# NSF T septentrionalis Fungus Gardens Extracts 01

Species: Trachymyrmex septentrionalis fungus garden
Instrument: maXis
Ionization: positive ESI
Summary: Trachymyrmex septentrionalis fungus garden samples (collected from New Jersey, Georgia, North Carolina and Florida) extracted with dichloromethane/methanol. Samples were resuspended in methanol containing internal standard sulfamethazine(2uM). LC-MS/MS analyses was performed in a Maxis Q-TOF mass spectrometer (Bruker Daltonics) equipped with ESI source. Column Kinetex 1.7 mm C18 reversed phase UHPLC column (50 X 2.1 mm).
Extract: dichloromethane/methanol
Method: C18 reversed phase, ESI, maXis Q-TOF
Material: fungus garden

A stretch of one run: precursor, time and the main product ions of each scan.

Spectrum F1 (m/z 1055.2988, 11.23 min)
m_z = [355.0739,299.0626,429.0882,430.0914,357.0648,416.0330,369.1217,282.0538,818.9952,415.0368,359.0316,503.1050,816.9801,356.0764]
h = [1.000,0.378,0.351,0.301,0.221,0.201,0.201,0.200,0.185,0.178,0.176,0.132,0.131,0.125]

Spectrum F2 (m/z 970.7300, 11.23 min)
m_z = [970.7332,968.7269,297.2819,454.9334,769.5306,631.3940,263.1726,901.7228,802.5681,912.6379,439.2376,496.2911,518.2959,661.4441]
h = [1.000,0.317,0.257,0.211,0.191,0.189,0.177,0.175,0.165,0.159,0.143,0.143,0.143,0.139]

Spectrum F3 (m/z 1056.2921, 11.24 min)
m_z = [355.0699,239.0976,356.0695,281.0551,429.0883,341.0191,359.0346,299.0590,300.0575,430.0815,505.1011,417.0386,832.0325,415.0470]
h = [1.000,0.742,0.561,0.540,0.507,0.427,0.372,0.354,0.249,0.243,0.217,0.216,0.206,0.198]

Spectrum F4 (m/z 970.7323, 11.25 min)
m_z = [970.7346,968.7178,901.7300,968.7687,349.2301,905.7485,907.7567,298.2764,967.6373,906.7773,349.9685,445.2899,409.1654,911.3022]
h = [1.000,0.251,0.172,0.125,0.124,0.117,0.115,0.111,0.109,0.100,0.078,0.077,0.074,0.072]

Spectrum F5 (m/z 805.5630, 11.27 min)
m_z = [803.5667,623.5029,236.0252,601.5138,597.4863,624.5163,621.4760,747.5137,803.6784,705.5034,706.4890,748.4901,501.3538,589.4763]
h = [1.000,0.974,0.798,0.749,0.599,0.508,0.504,0.443,0.416,0.389,0.367,0.351,0.340,0.313]

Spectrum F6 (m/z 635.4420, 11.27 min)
m_z = [635.4423,243.1375,309.2863,413.3309,402.2384,309.0628,579.3700,593.3903,201.0310,381.3430,620.4339,297.2781,593.4823,371.0408]
h = [1.000,0.196,0.123,0.113,0.110,0.109,0.102,0.099,0.098,0.093,0.091,0.086,0.084,0.080]

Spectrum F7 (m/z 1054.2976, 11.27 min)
m_z = [299.0602,429.0895,355.0674,430.0824,239.0962,221.0834,359.0255,503.1074,295.0977,225.0405,431.0877,816.9965,281.0441,296.1063]
h = [1.000,0.658,0.559,0.419,0.342,0.299,0.277,0.266,0.234,0.217,0.217,0.180,0.175,0.170]

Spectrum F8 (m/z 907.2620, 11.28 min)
m_z = [355.0672,359.0275,429.0887,430.0890,905.6356,905.7487,239.0927,415.0319,356.0733,360.0298,357.0791,904.6768,299.0638,357.0679]
h = [1.000,0.642,0.503,0.377,0.282,0.268,0.235,0.219,0.207,0.206,0.190,0.169,0.148,0.142]

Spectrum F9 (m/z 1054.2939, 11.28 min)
m_z = [355.0701,299.0637,429.0914,301.0585,504.1078,503.1117,185.1163,295.0980,417.0370,281.0446,415.0368,991.1630,239.0950,357.0700]
h = [1.000,0.776,0.768,0.392,0.270,0.254,0.219,0.214,0.201,0.193,0.168,0.166,0.153,0.153]

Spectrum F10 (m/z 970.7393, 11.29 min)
m_z = [970.7284,968.7149,908.7691,890.6870,333.0981,906.7427,390.1544,967.6237,367.1388,728.4718,858.5978,279.1827,900.7090,241.0761]
h = [1.000,0.487,0.238,0.210,0.169,0.141,0.128,0.128,0.120,0.117,0.117,0.113,0.113,0.111]

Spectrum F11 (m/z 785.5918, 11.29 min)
m_z = [184.0725,727.4798,728.4789,575.4971,576.5099,480.3188,481.3417,293.2187,729.4806,368.2126,216.0463,785.5971,720.6550,783.5537]
h = [1.000,0.861,0.752,0.487,0.220,0.206,0.159,0.141,0.137,0.122,0.120,0.120,0.113,0.110]

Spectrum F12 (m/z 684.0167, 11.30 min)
m_z = [608.3948,552.3364,664.4564,325.3109,323.2959,530.9116,273.1916,495.2709,663.4882,546.3769,607.3995,609.3954,326.3200,551.3232]
h = [1.000,0.790,0.706,0.664,0.589,0.463,0.453,0.453,0.434,0.421,0.421,0.411,0.388,0.375]

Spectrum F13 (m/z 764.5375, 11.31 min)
m_z = [705.5020,579.3635,706.5073,453.2181,707.5091,580.3632,727.5005,454.2162,761.0624,581.3682]
h = [1.000,0.436,0.421,0.169,0.132,0.129,0.101,0.077,0.056,0.052]

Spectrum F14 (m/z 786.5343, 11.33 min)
m_z = [551.3286,607.3951,184.0725,727.4822,608.4033,495.2704,663.4511,728.4852,552.3280,609.4005,575.5056,664.4678,705.4896,579.3683]
h = [1.000,0.610,0.548,0.520,0.425,0.291,0.275,0.239,0.188,0.161,0.159,0.139,0.076,0.075]

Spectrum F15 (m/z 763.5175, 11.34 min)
m_z = [705.4981,664.3175,579.3629,706.4991,665.3151,761.0666,760.5327,453.2186,551.3313,184.0690,719.3801,580.3600,608.2616,454.2324]
h = [1.000,0.828,0.721,0.629,0.342,0.260,0.233,0.225,0.221,0.214,0.168,0.156,0.144,0.132]

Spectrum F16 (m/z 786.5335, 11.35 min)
m_z = [607.3905,551.3259,663.4575,552.3298,608.3981,184.0725,495.2651,728.4857,496.2669,575.5135,553.3370,609.3957,727.4843,664.4526]
h = [1.000,0.949,0.609,0.505,0.476,0.463,0.455,0.200,0.199,0.165,0.144,0.126,0.124,0.096]

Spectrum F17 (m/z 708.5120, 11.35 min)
m_z = [607.3896,551.3276,495.2687,579.3583,608.3964,706.5021,705.5117,453.2197,552.3286,580.3583,663.4485,496.2674,664.4722,609.4023]
h = [1.000,0.946,0.667,0.473,0.442,0.377,0.357,0.289,0.285,0.245,0.212,0.187,0.153,0.140]

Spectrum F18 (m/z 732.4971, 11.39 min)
m_z = [729.4921,728.4850,730.5009,551.3289,607.3926,495.2647,463.3198,687.4470,688.4382,605.3682,608.3920,663.4437,707.4996,688.4829]
h = [1.000,0.861,0.298,0.173,0.152,0.073,0.058,0.057,0.056,0.053,0.051,0.047,0.047,0.043]

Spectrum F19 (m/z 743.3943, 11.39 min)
m_z = [685.4327,686.4451,741.5107,551.3291,687.4360,607.3846,496.2558,447.2867,263.2424,685.5338,599.5004,615.3885,313.2016,495.2644]
h = [1.000,0.515,0.223,0.152,0.089,0.082,0.078,0.077,0.072,0.072,0.067,0.063,0.059,0.056]

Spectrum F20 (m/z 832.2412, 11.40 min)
m_z = [355.0693,299.0650,239.0951,356.0694,359.0283,415.0383,300.0601,285.0095,281.0537,225.0410,705.5059,706.5137,341.0186,418.9940]
h = [1.000,0.488,0.468,0.364,0.339,0.262,0.231,0.161,0.160,0.137,0.135,0.121,0.106,0.106]

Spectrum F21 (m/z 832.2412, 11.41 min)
m_z = [355.0695,299.0594,356.0724,359.0295,239.0943,300.0626,357.0679,285.0077,281.0498,416.0342,705.4927,267.0008,360.0352,429.0851]
h = [1.000,0.522,0.372,0.358,0.309,0.288,0.153,0.146,0.130,0.121,0.117,0.113,0.112,0.102]

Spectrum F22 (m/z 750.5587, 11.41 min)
m_z = [705.5112,706.5089,579.3619,747.5446,581.3716,327.0659,664.4449,707.5151,464.2910,747.6363,249.1789,729.5251,687.4435,538.4316]
h = [1.000,0.657,0.211,0.196,0.141,0.121,0.118,0.108,0.105,0.105,0.100,0.099,0.098,0.097]

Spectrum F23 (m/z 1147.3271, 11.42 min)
m_z = [355.0692,371.1032,429.0893,299.0652,359.0289,356.0699,223.0597,357.0692,445.1163,285.0114,281.0533,446.1188,360.0298,430.0871]
h = [1.000,0.521,0.481,0.247,0.246,0.237,0.213,0.201,0.182,0.162,0.152,0.136,0.123,0.120]

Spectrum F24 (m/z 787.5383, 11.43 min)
m_z = [727.4811,728.4896,184.0750,729.4863,575.5024,495.2591,607.3911,705.4949,551.3283,706.5017,608.3923,576.5197,784.5003,785.4891]
h = [1.000,0.371,0.370,0.230,0.223,0.129,0.105,0.094,0.073,0.068,0.062,0.060,0.054,0.048]

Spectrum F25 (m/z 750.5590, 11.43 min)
m_z = [705.5011,706.5029,579.3603,580.3604,748.5630,747.0358,707.5143,297.2964,705.6845,709.3802,181.9491,679.4490,681.5851,584.7825]
h = [1.000,0.757,0.680,0.416,0.365,0.334,0.330,0.239,0.221,0.200,0.181,0.163,0.159,0.153]

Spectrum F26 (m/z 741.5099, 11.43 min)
m_z = [741.5063,685.4393,269.2448,599.4955,739.0388,738.6122,247.2463,389.2445,325.3253,454.2554,493.0421,357.0701,531.4466,418.9797]
h = [1.000,0.129,0.117,0.101,0.075,0.073,0.063,0.062,0.059,0.048,0.048,0.048,0.048,0.045]

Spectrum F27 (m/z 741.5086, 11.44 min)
m_z = [741.5012,685.4335,599.4940,739.4714,429.2755,397.3701,603.4075,674.6318,485.3340,577.5268,363.2519,505.3330,598.4818,637.2820]
h = [1.000,0.172,0.126,0.099,0.073,0.068,0.068,0.068,0.066,0.061,0.058,0.056,0.052,0.050]

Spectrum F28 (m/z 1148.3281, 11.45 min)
m_z = [355.0712,429.0887,371.1036,430.0909,373.1045,372.1076,356.0722,445.1206,503.1130,299.0597,373.0789,223.0586,431.0780,361.0193]
h = [1.000,0.706,0.492,0.311,0.239,0.230,0.208,0.204,0.184,0.159,0.156,0.150,0.146,0.132]

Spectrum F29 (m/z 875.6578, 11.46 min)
m_z = [875.6657,873.6454,728.4885,727.4904,831.6467,249.0808,239.2373,873.0714,251.1842,351.2410,501.3209,871.6939,741.5122,277.0768]
h = [1.000,0.319,0.139,0.124,0.094,0.093,0.088,0.085,0.084,0.076,0.075,0.071,0.066,0.065]

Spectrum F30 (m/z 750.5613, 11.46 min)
m_z = [705.4982,706.5089,580.3686,579.3627,747.5425,280.0853,707.4877,299.2146,637.4542,607.3944,495.2613,454.2130,681.6179,705.4330]
h = [1.000,0.741,0.475,0.237,0.184,0.179,0.179,0.176,0.146,0.143,0.134,0.123,0.112,0.112]
